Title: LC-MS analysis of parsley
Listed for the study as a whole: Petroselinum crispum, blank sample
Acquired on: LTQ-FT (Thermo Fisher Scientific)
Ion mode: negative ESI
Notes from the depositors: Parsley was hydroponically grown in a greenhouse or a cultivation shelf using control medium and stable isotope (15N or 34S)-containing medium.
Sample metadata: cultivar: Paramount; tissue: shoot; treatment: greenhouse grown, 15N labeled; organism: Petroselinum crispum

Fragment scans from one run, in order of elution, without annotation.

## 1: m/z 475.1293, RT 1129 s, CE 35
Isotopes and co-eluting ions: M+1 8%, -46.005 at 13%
215.222  450; 261.018  389; 340.838  457
344.980  1000; 370.780  560; 385.413  682
396.747  403; 413.081  616; 431.941  400
457.181  916

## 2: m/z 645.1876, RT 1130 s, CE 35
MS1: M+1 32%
381.115  43; 453.097  106; 513.141  276
567.280  250; 585.250  1000; 613.224  64

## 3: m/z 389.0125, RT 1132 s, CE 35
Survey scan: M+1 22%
175.042  1000; 191.019  43; 342.125  50
343.130  123

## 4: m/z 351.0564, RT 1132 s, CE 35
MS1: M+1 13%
133.172  97; 174.973  1000; 206.957  115
249.144  94; 267.059  84; 269.269  56
278.925  261; 307.073  565; 308.911  66
332.982  286

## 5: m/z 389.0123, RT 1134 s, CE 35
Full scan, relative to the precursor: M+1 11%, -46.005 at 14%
174.993  1000; 342.129  49; 343.158  130

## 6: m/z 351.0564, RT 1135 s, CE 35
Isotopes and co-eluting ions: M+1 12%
114.972  74; 131.149  69; 175.169  1000
184.991  89; 257.072  140; 263.051  93
279.074  112; 305.152  439; 307.157  414
333.082  248

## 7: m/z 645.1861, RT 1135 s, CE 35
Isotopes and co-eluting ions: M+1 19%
435.175  57; 453.101  110; 513.227  501
553.164  43; 567.252  228; 585.272  1000
603.199  70

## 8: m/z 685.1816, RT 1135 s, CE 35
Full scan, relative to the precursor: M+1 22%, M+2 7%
303.196  84; 343.981  64; 364.227  94
522.320  236; 581.090  84; 582.220  176
625.520  113; 626.274  245; 667.197  138
668.120  1000

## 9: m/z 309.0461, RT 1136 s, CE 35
129.046  1000; 132.920  246; 172.978  60
174.934  63; 247.186  61; 257.110  305
262.971  84; 264.719  67; 275.124  262
291.092  319

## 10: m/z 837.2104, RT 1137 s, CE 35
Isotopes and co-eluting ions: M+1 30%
470.159  1000; 594.712  375; 739.134  999

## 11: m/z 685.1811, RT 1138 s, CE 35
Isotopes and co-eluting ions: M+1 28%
322.100  46; 424.237  46; 522.108  139
538.973  53; 540.243  94; 582.176  64
624.815  115; 626.286  237; 668.245  1000

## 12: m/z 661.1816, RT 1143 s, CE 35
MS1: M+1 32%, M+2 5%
471.238  701; 495.166  61; 513.237  191
567.167  105; 569.410  80; 585.249  464
601.109  119; 619.245  173; 629.238  1000
643.227  254

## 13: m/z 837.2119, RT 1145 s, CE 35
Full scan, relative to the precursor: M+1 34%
447.358  260; 494.956  1000; 706.552  150
772.034  245; 790.860  404

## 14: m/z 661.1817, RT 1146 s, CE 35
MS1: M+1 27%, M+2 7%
453.198  84; 471.243  623; 495.203  61
513.166  252; 567.185  129; 585.170  373
601.241  87; 619.364  51; 629.270  1000
643.285  218

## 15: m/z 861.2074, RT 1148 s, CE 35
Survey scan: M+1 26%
646.986  1000; 726.457  537

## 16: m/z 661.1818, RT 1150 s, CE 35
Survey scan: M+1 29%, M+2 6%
471.350  297; 472.314  867; 514.257  144
541.978  121; 568.294  202; 586.176  647
602.261  98; 620.332  100; 630.159  1000
644.180  366

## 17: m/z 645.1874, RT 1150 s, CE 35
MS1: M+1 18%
265.241  622; 305.058  120; 397.221  385
415.120  437; 478.391  236; 515.332  185
581.211  114; 587.185  1000; 605.309  909
615.067  447

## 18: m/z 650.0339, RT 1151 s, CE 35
427.747  344; 617.504  735; 631.337  1000

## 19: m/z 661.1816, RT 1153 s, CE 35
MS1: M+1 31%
472.173  579; 514.105  329; 568.182  181
585.666  144; 586.387  556; 602.246  111
620.234  167; 629.489  232; 630.332  1000
644.251  254

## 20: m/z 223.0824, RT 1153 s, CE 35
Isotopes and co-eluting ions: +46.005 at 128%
163.108  1000; 179.037  50; 181.067  45

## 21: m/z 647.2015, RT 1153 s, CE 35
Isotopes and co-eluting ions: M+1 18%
205.131  183; 264.958  203; 397.237  174
415.088  320; 470.722  240; 514.606  172
573.302  216; 587.061  568; 605.273  910
615.278  1000

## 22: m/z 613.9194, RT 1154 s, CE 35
374.033  196; 437.830  709; 479.457  128
484.168  196; 523.692  145; 547.284  146
568.837  185; 570.600  213; 590.893  1000
595.440  803

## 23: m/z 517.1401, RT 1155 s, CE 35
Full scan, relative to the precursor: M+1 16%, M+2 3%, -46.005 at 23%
175.066  1000; 277.054  98; 284.949  109
341.053  96; 343.409  160; 429.075  118
431.149  103; 431.905  134; 487.090  99
499.352  105

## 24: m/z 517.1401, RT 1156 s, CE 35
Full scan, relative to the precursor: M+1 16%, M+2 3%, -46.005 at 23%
174.950  510; 175.860  595; 325.782  531
385.845  210; 386.878  114; 414.297  100
419.964  1000; 473.081  346

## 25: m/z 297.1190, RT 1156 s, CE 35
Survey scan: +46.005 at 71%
100.973  140; 118.962  180; 129.041  1000
135.071  801; 161.092  427; 179.031  361
253.104  248; 269.129  124; 279.160  120
282.202  113

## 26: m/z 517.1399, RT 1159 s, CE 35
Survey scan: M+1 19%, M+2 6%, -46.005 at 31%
175.107  1000; 324.227  153; 325.100  47
327.228  62; 341.045  75; 349.022  160
386.896  73; 471.101  92; 499.411  62

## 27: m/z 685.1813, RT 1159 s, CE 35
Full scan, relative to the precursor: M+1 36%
303.030  53; 343.011  73; 345.266  47
363.010  46; 521.057  184; 539.266  44
581.175  161; 625.293  239; 667.108  1000

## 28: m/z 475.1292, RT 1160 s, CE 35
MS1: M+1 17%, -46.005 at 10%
328.731  288; 340.063  265; 343.188  225
345.142  816; 385.071  870; 429.076  262
429.996  277; 430.959  292; 455.143  417
457.044  1000

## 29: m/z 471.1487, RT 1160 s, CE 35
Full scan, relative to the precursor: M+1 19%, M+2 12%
278.967  43; 297.203  56; 341.166  1000
386.995  212; 424.935  306

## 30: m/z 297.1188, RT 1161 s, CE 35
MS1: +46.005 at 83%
100.899  226; 119.040  153; 129.064  695
135.088  1000; 160.900  422; 178.972  228
211.078  140; 236.951  137; 250.954  241
253.264  153

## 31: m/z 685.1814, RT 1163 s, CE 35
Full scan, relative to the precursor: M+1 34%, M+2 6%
303.099  57; 321.198  41; 521.065  224
539.106  133; 581.137  160; 625.137  221
667.160  1000

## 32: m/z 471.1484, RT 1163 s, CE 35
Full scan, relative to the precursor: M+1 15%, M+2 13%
297.285  42; 341.111  1000; 386.977  227
424.969  435

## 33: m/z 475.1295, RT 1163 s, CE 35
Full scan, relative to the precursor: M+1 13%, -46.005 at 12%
325.192  108; 341.158  278; 369.045  81
373.281  204; 385.199  1000; 391.087  272
400.657  198; 428.934  215; 431.061  127
456.475  123

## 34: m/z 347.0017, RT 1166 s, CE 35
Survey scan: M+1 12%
132.998  105; 172.955  40; 175.005  1000
191.118  62; 286.993  57; 301.074  45

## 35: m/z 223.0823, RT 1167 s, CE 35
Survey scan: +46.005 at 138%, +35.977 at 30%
162.973  1000; 177.059  44; 179.011  45

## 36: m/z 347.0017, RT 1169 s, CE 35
132.911  139; 174.989  1000; 190.989  61
287.052  126; 301.116  52; 302.792  48
329.111  71

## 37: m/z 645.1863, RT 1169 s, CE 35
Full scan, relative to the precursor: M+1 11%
453.150  82; 469.231  71; 495.144  53
508.924  48; 513.159  321; 543.220  67
567.254  217; 585.284  1000; 603.127  148
613.284  55

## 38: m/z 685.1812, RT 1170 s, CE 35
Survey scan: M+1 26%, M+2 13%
303.810  57; 321.291  67; 344.378  55
345.154  64; 480.481  51; 521.538  62
522.315  96; 582.085  96; 626.175  242
668.203  1000

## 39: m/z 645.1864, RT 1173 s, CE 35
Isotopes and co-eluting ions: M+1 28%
435.255  126; 453.137  235; 495.216  55
513.197  534; 525.411  45; 567.065  288
580.929  45; 585.188  1000; 603.328  127
627.237  60

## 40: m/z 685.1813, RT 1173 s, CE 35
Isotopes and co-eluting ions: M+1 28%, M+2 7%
303.155  65; 521.176  63; 522.545  177
539.014  59; 540.195  49; 582.250  104
609.241  44; 626.078  206; 668.164  1000
668.848  45

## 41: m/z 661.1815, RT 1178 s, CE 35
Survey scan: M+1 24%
411.114  108; 429.316  78; 471.317  742
495.099  67; 513.184  255; 567.223  120
585.222  395; 601.346  68; 629.157  1000
643.007  385

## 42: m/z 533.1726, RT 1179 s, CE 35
191.054  1000; 325.150  57; 403.105  83
434.945  78; 464.815  75; 486.939  77
487.886  51; 497.485  84

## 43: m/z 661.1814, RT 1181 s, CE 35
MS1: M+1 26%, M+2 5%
393.417  52; 453.241  62; 471.295  559
513.313  165; 567.310  82; 585.285  312
601.203  52; 619.273  155; 629.208  1000
643.274  445

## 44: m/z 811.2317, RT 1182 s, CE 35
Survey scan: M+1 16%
380.866  400; 468.980  800; 545.461  646
613.049  1000; 629.370  808; 719.029  365

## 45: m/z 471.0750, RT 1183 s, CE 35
297.263  72; 341.138  1000; 387.105  373
424.479  209; 425.102  791

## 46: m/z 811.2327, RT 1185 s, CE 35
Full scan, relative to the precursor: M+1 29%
506.967  1000; 793.450  833

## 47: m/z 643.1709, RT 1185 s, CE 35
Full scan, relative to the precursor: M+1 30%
259.015  45; 303.077  170; 479.194  226
494.600  51; 497.221  143; 539.129  623
539.768  94; 596.001  164; 625.101  1000
625.812  56

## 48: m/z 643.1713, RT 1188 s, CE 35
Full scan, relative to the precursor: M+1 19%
303.024  177; 478.717  142; 479.353  50
497.148  85; 539.226  305; 625.188  1000

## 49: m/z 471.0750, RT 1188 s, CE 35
297.174  114; 337.177  95; 341.223  1000
375.262  40; 387.039  425; 424.969  901
426.921  53; 440.886  44

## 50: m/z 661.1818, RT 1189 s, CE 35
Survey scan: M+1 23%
471.279  172; 472.038  108; 496.030  150
514.350  231; 568.219  139; 586.183  512
612.462  137; 629.310  172; 630.304  1000
644.387  287

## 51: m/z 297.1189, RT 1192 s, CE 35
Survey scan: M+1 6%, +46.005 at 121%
100.971  151; 113.080  256; 128.943  112
130.988  60; 135.058  1000; 143.002  143
160.999  483; 179.071  654; 212.959  65
279.133  182

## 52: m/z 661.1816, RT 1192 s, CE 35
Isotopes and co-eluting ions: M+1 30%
453.279  104; 471.669  176; 472.316  388
514.266  169; 568.382  99; 586.458  194
602.125  177; 620.256  122; 630.315  1000
644.324  198

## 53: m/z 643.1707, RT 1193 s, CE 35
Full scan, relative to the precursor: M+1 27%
303.159  105; 304.129  90; 321.112  116
479.104  113; 480.246  408; 498.271  143
538.976  119; 539.993  276; 613.112  71
626.259  1000

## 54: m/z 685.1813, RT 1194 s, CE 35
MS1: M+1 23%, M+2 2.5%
285.147  65; 303.266  108; 321.047  145
343.047  88; 344.936  67; 521.075  176
539.072  68; 581.181  182; 625.164  409
667.163  1000

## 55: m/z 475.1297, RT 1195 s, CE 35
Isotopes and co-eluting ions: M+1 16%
298.980  264; 330.882  255; 347.032  506
358.173  806; 369.031  221; 385.141  1000
411.186  302; 429.046  523; 456.857  470
457.800  296

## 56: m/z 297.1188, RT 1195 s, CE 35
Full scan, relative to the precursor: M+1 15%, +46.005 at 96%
100.999  412; 112.968  250; 118.869  198
129.051  232; 135.090  1000; 143.033  436
161.027  833; 178.913  693; 251.086  270
279.201  186

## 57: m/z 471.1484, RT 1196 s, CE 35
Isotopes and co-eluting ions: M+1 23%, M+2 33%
297.183  103; 341.259  692; 387.031  563
424.953  1000

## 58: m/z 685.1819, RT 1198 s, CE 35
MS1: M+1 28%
321.107  132; 343.167  53; 345.002  62
437.097  57; 521.240  250; 539.278  54
581.297  170; 625.151  211; 667.232  1000

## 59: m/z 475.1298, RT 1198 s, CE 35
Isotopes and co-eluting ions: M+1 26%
181.028  219; 191.218  184; 293.263  193
302.705  261; 341.037  573; 345.029  161
412.230  205; 413.135  196; 429.077  1000
457.119  230

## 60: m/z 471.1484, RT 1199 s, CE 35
297.204  130; 341.248  518; 387.033  298
425.045  1000

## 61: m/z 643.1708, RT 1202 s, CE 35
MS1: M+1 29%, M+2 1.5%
302.916  46; 321.912  60; 453.654  47
479.327  123; 480.189  136; 498.256  136
540.116  338; 626.113  1000

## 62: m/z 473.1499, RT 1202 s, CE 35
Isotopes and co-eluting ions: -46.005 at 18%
151.085  372; 172.907  424; 175.058  536
282.970  332; 343.024  450; 386.958  340
412.788  310; 426.984  861; 441.125  918
455.281  1000

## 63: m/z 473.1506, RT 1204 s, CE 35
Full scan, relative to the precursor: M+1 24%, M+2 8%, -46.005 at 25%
151.071  319; 173.127  227; 283.191  284
341.176  216; 343.109  333; 389.205  130
397.208  404; 426.922  761; 441.245  1000
455.219  420

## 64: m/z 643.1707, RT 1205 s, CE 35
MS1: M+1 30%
303.094  54; 452.840  46; 513.150  212
540.349  52; 541.315  96; 567.277  184
585.183  1000; 603.434  79; 613.055  68
627.217  336

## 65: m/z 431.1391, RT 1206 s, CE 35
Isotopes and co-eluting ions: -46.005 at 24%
179.167  186; 221.214  126; 301.028  230
327.109  122; 333.168  752; 341.012  1000
359.119  114; 385.174  270; 387.076  106
412.926  282

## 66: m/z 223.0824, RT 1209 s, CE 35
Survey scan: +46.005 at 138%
136.902  75; 162.954  1000

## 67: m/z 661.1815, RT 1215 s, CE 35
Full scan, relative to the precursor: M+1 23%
471.171  618; 513.151  78; 527.138  105
535.073  89; 567.186  124; 585.254  449
601.143  118; 619.283  201; 629.220  1000
643.178  296

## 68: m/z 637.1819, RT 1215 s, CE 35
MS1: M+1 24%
455.358  206; 503.170  1000; 504.326  354
507.291  419; 590.863  205; 593.161  160
599.244  703

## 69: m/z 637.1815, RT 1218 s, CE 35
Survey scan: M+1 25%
455.153  48; 503.257  1000; 552.701  116
618.230  64

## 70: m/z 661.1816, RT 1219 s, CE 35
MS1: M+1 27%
453.225  145; 471.266  521; 499.188  95
513.033  320; 527.245  86; 567.080  173
585.229  468; 619.235  97; 629.256  1000
643.297  277

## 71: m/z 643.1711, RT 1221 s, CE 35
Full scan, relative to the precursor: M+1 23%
303.161  86; 321.089  60; 479.097  231
497.258  100; 539.205  269; 625.069  1000

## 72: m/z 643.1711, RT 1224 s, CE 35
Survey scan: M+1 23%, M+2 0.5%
303.088  92; 321.086  61; 479.101  238
497.117  107; 539.141  439; 625.153  1000

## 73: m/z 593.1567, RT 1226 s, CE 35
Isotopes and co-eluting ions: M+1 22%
251.315  59; 297.334  59; 323.940  70
410.752  64; 459.004  47; 503.221  1000
504.185  66; 547.152  194; 557.164  141
574.983  47

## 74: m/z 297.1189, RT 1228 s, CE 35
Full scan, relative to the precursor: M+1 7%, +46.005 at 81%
88.966  110; 100.990  177; 112.961  216
118.977  122; 135.075  1000; 142.954  169
160.965  360; 178.832  205; 251.189  61
253.027  66

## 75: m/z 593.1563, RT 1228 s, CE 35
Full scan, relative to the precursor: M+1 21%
340.984  42; 375.133  48; 435.284  47
458.816  66; 489.369  42; 503.189  1000
504.773  68; 547.105  291; 549.177  50
575.040  70

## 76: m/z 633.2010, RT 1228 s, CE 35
503.256  1000; 586.957  232

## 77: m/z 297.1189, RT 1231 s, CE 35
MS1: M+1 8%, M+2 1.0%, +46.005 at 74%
89.022  76; 100.939  146; 112.949  202
118.985  124; 130.914  58; 134.977  1000
143.036  136; 159.090  44; 160.922  349
178.930  198

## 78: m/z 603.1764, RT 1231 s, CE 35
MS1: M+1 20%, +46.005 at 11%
411.174  88; 439.070  43; 471.277  337
525.210  172; 543.250  1000; 557.166  81
571.270  53

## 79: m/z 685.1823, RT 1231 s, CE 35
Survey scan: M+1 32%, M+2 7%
363.173  51; 502.078  49; 521.085  99
539.259  45; 581.266  113; 625.333  218
666.628  108; 667.232  1000

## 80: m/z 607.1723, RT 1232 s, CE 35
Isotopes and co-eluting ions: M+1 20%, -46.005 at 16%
341.154  1000; 345.020  291; 363.142  500
380.930  207; 415.059  341; 425.149  236
503.357  462; 509.071  300; 527.218  499
563.057  617

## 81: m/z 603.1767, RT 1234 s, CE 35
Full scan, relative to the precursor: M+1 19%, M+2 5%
393.160  44; 411.224  106; 471.184  421
493.115  43; 525.205  225; 543.183  1000
571.191  68

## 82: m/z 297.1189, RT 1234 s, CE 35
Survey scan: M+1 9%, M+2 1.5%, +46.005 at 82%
113.065  170; 114.062  234; 118.871  177
135.096  1000; 136.089  663; 143.027  101
144.034  99; 161.042  198; 161.992  246
180.023  124

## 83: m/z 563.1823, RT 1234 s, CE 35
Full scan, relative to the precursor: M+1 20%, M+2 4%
220.849  422; 264.900  335; 297.115  1000
339.010  114; 341.127  86; 351.138  240
445.285  64; 516.934  62; 519.284  132
545.096  156

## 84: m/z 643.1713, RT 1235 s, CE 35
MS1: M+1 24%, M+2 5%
303.026  60; 303.959  85; 321.139  95
322.059  75; 479.158  105; 480.184  125
498.178  48; 539.193  146; 540.135  316
626.170  1000

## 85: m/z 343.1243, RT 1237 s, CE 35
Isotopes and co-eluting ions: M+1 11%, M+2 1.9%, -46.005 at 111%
297.121  1000

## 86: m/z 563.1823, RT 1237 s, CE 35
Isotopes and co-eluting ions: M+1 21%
219.222  122; 220.786  948; 264.797  1000
296.880  473; 341.188  263; 351.089  259
386.930  115; 473.158  394; 518.978  200
545.130  960

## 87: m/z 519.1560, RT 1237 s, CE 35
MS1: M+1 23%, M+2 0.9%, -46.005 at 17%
175.162  122; 220.950  306; 297.168  164
315.043  128; 385.191  103; 399.173  168
429.274  387; 470.986  105; 473.198  1000
475.276  394

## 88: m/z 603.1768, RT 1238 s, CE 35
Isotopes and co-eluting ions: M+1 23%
265.131  160; 283.193  125; 317.214  71
329.173  42; 397.233  67; 415.188  168
511.192  44; 544.215  72; 573.175  1000
587.158  41

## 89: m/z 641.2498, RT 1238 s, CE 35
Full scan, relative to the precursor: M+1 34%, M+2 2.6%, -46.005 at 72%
301.094  626; 331.214  1000; 337.224  515
346.984  452; 375.091  745; 543.069  469
588.941  705; 596.911  461; 609.290  673
623.146  403

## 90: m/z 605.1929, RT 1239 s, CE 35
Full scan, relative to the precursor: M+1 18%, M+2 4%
265.030  143; 283.172  111; 317.132  62
329.185  47; 397.203  67; 415.229  184
529.251  41; 573.284  1000; 587.278  59

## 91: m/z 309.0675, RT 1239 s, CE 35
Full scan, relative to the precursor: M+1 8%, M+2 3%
129.053  88; 145.028  102; 160.984  105
179.120  88; 181.050  109; 256.103  59
257.086  1000; 275.115  948; 290.209  83
291.099  601

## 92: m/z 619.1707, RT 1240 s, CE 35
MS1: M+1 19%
309.200  56; 411.241  74; 429.168  956
453.259  67; 471.230  344; 525.256  98
543.232  581; 575.164  72; 587.219  1000
601.237  279

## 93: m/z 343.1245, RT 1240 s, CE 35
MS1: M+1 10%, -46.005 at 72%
181.059  239; 267.050  55; 297.194  1000
325.154  109

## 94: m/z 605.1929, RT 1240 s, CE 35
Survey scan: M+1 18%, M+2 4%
265.167  115; 266.138  71; 283.129  81
284.210  79; 318.217  46; 415.210  78
416.181  107; 573.432  158; 574.282  1000
588.355  63

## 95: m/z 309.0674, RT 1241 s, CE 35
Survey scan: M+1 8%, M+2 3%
129.074  78; 145.038  100; 160.994  116
179.013  69; 181.121  92; 257.043  880
274.237  76; 275.117  1000; 290.212  61
291.080  630

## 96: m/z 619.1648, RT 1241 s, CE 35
309.141  82; 411.225  66; 429.134  956
453.167  59; 471.240  365; 525.136  122
543.205  663; 575.267  53; 587.178  1000
601.260  252

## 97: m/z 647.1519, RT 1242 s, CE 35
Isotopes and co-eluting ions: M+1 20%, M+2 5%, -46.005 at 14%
309.186  984; 337.196  1000; 349.039  427
351.092  92; 513.244  125; 515.065  137
549.121  89; 586.259  101; 587.236  239
605.234  604

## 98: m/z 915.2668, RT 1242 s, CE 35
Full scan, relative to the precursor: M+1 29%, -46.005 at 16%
348.112  331; 485.017  172; 604.873  211
616.902  591; 791.056  1000; 853.079  172

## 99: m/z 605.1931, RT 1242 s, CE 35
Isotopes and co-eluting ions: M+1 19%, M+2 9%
265.233  70; 266.145  56; 283.266  82
284.143  58; 398.280  68; 415.191  71
416.071  107; 546.164  67; 573.100  100
574.249  1000

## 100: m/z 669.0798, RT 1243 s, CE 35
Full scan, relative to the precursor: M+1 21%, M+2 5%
545.012  1000
